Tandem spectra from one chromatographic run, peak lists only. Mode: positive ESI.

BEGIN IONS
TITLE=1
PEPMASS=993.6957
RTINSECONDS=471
184.0730 14
799.6656 100
933.6306 8
END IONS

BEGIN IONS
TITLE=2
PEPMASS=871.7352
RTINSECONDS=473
184.0734 17
813.6792 100
871.7324 13
END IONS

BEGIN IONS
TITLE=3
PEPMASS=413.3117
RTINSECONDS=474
93.0680 1
136.9289 1
146.8727 2
148.8845 1
148.8909 3
162.9484 8
180.9620 1
195.0319 1
217.0195 2
222.0177 3
232.9808 23
250.2497 2
250.9936 5
264.2656 12
293.0027 26
294.2011 3
311.0027 2
311.0182 3
319.1917 2
353.0410 4
353.0597 1
353.0751 1
404.3029 32
404.8025 1
413.3105 100
END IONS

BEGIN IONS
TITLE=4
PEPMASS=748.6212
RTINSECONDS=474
184.0728 19
311.2939 2
607.5620 29
748.6147 100
END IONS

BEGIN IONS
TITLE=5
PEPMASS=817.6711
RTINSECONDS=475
184.0718 18
185.0757 4
186.0770 4
626.5717 1
750.5706 4
758.5654 3
759.5643 50
762.5602 1
777.5870 1
799.6539 2
813.6839 3
817.6827 100
END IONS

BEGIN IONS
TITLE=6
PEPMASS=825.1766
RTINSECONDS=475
184.0726 76
185.0766 4
652.5942 18
653.6014 11
766.5525 6
776.5906 30
777.5873 22
809.6435 3
813.6827 100
814.6832 100
815.6834 4
819.6536 7
820.1557 4
END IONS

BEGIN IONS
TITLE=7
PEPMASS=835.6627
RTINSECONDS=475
652.5972 12
776.5891 23
832.9711 1
835.6608 100
END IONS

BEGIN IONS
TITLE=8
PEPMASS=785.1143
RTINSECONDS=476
184.0726 27
217.0140 2
252.2690 5
264.2680 61
265.2733 7
282.2778 5
574.5975 3
586.5878 15
587.5861 6
588.6094 3
589.6230 2
591.4938 3
604.6016 57
605.6023 16
622.6099 5
664.9874 2
766.6539 100
767.6558 41
END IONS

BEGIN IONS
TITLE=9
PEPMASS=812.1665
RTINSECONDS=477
125.0009 3
184.0728 100
185.0772 4
253.2689 3
264.2683 16
265.2719 11
282.2774 2
612.5992 3
613.6093 15
626.5851 11
627.5892 12
628.5925 11
629.6112 3
630.6245 8
631.6160 36
632.6131 6
652.5962 8
653.6036 6
750.5698 24
751.5783 16
752.5704 13
752.6013 4
776.5855 17
776.6208 3
777.5975 19
787.6635 52
787.7001 5
788.6108 6
788.6702 46
793.6697 73
793.7419 3
794.6768 22
806.6505 6
809.6492 74
810.6530 73
812.1561 21
END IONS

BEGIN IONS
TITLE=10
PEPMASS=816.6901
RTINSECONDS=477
184.0736 19
185.0771 6
186.0777 3
636.6300 2
654.6349 5
758.5677 27
798.6743 1
816.6887 100
END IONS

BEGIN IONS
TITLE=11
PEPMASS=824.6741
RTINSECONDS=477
184.0732 100
652.5952 7
683.5920 4
766.5711 7
776.5900 19
812.6484 4
813.6814 63
814.6812 3
821.9976 4
END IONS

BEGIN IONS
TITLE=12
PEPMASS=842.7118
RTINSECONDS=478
59.0637 3
184.0732 10
586.5848 2
604.5959 4
680.6448 1
766.6512 10
784.5792 61
784.6689 3
824.6835 2
842.7114 100
END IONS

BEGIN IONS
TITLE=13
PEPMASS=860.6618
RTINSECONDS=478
184.0719 11
677.5208 4
677.5502 7
801.5417 8
801.6109 8
801.6862 7
802.6361 100
809.6369 8
809.6719 3
810.6647 2
830.6271 7
830.6477 10
835.6481 9
835.6896 3
860.6656 11
END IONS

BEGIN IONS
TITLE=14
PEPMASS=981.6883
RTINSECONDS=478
184.0736 13
787.6658 100
981.6917 24
END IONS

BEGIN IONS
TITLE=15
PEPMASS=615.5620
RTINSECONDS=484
313.2716 7
314.2767 20
315.2793 20
316.2834 8
339.2883 7
340.2918 16
341.2951 23
342.2985 11
578.5165 6
579.5210 4
580.5258 100
598.5346 8
615.5604 35
END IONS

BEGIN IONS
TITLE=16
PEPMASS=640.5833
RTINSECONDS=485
339.2885 23
340.2913 50
341.2957 31
603.5443 2
604.5363 3
605.5394 76
623.5508 9
640.5775 100
END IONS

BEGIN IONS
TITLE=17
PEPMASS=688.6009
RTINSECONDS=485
239.2383 3
313.2738 14
315.2693 2
339.2901 15
341.3040 12
387.3106 9
389.3069 9
415.3396 15
579.5333 20
653.5623 100
671.5648 29
688.5974 67
END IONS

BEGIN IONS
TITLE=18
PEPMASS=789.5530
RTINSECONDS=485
116.9680 2
125.0008 2
184.0738 100
185.0768 15
186.0775 4
195.0367 55
771.6716 3
789.5508 9
END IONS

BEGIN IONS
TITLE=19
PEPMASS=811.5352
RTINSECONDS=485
184.0731 43
185.0766 2
217.0180 41
262.2538 6
263.2563 3
264.2700 2
613.6099 6
617.5080 100
628.5920 10
631.6195 21
649.6238 2
750.5866 2
752.5842 26
787.6730 6
793.6685 54
809.6392 7
811.5240 32
END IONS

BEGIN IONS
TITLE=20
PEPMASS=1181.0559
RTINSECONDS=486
313.2729 21
339.2884 20
551.5003 77
569.5043 4
577.5189 71
586.5423 24
595.5270 14
610.6553 3
612.5542 100
1181.0490 17
END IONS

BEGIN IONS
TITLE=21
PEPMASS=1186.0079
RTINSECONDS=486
591.4930 39
617.5099 100
1186.0122 44
END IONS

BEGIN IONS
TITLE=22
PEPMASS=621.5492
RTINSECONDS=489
236.2370 3
262.2520 17
263.2555 15
265.2704 2
280.2647 3
281.2675 2
339.2885 9
573.5781 2
585.5782 8
603.5883 100
621.5424 15
END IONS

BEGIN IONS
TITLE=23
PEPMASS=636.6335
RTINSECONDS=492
59.0631 19
81.0685 1
133.1052 1
217.0143 1
263.2400 3
264.2669 6
282.2757 1
313.2755 2
337.2706 11
339.2865 16
390.9612 1
553.4585 1
554.4500 1
554.4722 2
578.3860 1
578.5693 1
600.6050 2
601.5167 29
618.6132 19
619.5482 2
634.5797 2
636.6407 100
END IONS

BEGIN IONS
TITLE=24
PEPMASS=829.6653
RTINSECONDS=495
184.0734 35
185.0762 6
186.0763 2
264.2684 9
265.2705 5
619.6248 4
630.6107 5
631.6180 27
633.6432 4
640.5928 7
648.6270 5
649.6284 29
652.5958 3
667.6365 4
764.5801 7
764.6097 2
776.5962 6
811.6811 100
823.6650 32
END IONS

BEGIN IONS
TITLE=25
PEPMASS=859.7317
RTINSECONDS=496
184.0717 18
801.6779 100
859.7274 18
END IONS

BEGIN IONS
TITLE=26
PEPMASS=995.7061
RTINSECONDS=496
184.0725 11
801.6780 100
995.7072 26
END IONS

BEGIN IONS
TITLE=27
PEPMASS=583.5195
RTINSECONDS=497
116.9663 15
195.0350 100
299.2565 16
313.2735 5
327.3049 7
329.0102 3
341.3070 11
371.0499 65
389.0601 27
565.0780 5
565.4958 7
565.5186 46
565.5416 19
END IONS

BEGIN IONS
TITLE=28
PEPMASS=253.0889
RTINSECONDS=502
59.0631 50
88.9378 3
114.9517 2
116.9684 69
134.9785 6
152.9888 3
195.0359 100
253.0889 12
END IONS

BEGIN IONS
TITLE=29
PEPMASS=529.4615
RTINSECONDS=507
57.0728 2
147.0428 17
165.0540 31
188.0834 1
203.1052 13
219.1749 3
221.1169 34
259.1683 45
277.1720 1
277.1848 3
335.2254 6
417.3384 1
473.3972 25
473.4237 2
529.4571 100
END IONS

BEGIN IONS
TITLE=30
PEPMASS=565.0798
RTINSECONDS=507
116.9690 3
195.0352 23
268.9495 3
310.9983 4
329.0068 12
353.0430 3
371.0530 100
565.0785 9
END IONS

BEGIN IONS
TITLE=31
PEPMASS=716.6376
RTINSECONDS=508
267.2675 3
341.3032 20
397.3302 2
415.3391 10
607.5671 5
681.5989 100
699.6096 4
716.6326 22
END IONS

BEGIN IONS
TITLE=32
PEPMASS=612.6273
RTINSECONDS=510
97.1012 3
135.1179 4
264.2684 49
265.2462 2
311.2590 2
313.2720 71
339.2892 68
339.3434 4
487.0695 9
577.4865 5
577.5138 100
577.5402 15
579.5084 5
579.5305 8
594.6097 7
595.5219 8
END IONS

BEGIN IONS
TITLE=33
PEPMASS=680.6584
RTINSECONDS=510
59.0630 11
264.2719 1
282.2833 1
381.2992 2
383.3103 2
439.2005 1
463.3811 1
491.4084 2
495.2614 4
519.4344 1
551.3292 4
603.5359 1
604.5926 5
607.3857 4
621.5332 2
622.5353 1
662.6396 5
663.4510 15
678.4233 1
680.6580 100
END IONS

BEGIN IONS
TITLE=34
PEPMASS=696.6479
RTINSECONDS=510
55.0580 1
83.0870 2
100.1126 40
295.1857 1
295.1976 3
296.1941 2
323.2227 8
324.2265 6
341.2343 3
351.2190 2
352.2142 2
369.3446 1
370.2393 2
380.2540 1
576.4733 1
579.5308 2
580.4686 2
580.5269 2
581.5366 17
636.4944 26
654.5020 2
694.4070 2
696.6455 100
END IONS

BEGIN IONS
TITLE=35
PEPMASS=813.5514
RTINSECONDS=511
184.0732 95
217.0179 62
264.2691 4
265.2725 3
615.6218 3
619.5244 100
633.6323 12
795.6837 34
813.5487 18
END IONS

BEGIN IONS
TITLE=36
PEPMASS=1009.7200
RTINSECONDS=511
184.0735 11
815.6946 100
1009.7195 22
END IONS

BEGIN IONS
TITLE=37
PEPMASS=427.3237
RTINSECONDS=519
82.0616 1
86.1078 1
93.0713 1
104.1133 1
137.1418 2
162.9462 7
184.0693 1
195.0345 1
222.0210 3
232.9922 4
233.0116 2
262.9746 2
264.2663 7
295.2048 2
344.9861 7
355.8687 5
418.3205 18
427.3259 100
END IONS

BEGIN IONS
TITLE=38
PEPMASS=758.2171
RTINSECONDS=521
125.0015 1
147.0650 1
184.0735 24
207.0331 2
221.0836 2
266.9939 1
281.0504 14
295.1045 2
299.0624 2
326.9626 1
341.0166 7
355.0712 6
359.0255 1
415.0361 6
429.0887 9
503.1064 13
698.5041 1
741.1893 1
756.1620 1
758.2181 100
END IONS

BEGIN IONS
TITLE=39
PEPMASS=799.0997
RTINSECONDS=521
217.0174 54
393.0396 2
411.0454 100
587.0627 6
605.0736 33
799.0981 21
END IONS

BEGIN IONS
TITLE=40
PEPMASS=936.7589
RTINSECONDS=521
184.0735 7
792.6288 4
851.6899 13
878.6949 100
901.7148 6
END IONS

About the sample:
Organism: Homo sapiens
Method: positive mode QTOF
Clinical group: healthy control
Material: fasted plasma
Data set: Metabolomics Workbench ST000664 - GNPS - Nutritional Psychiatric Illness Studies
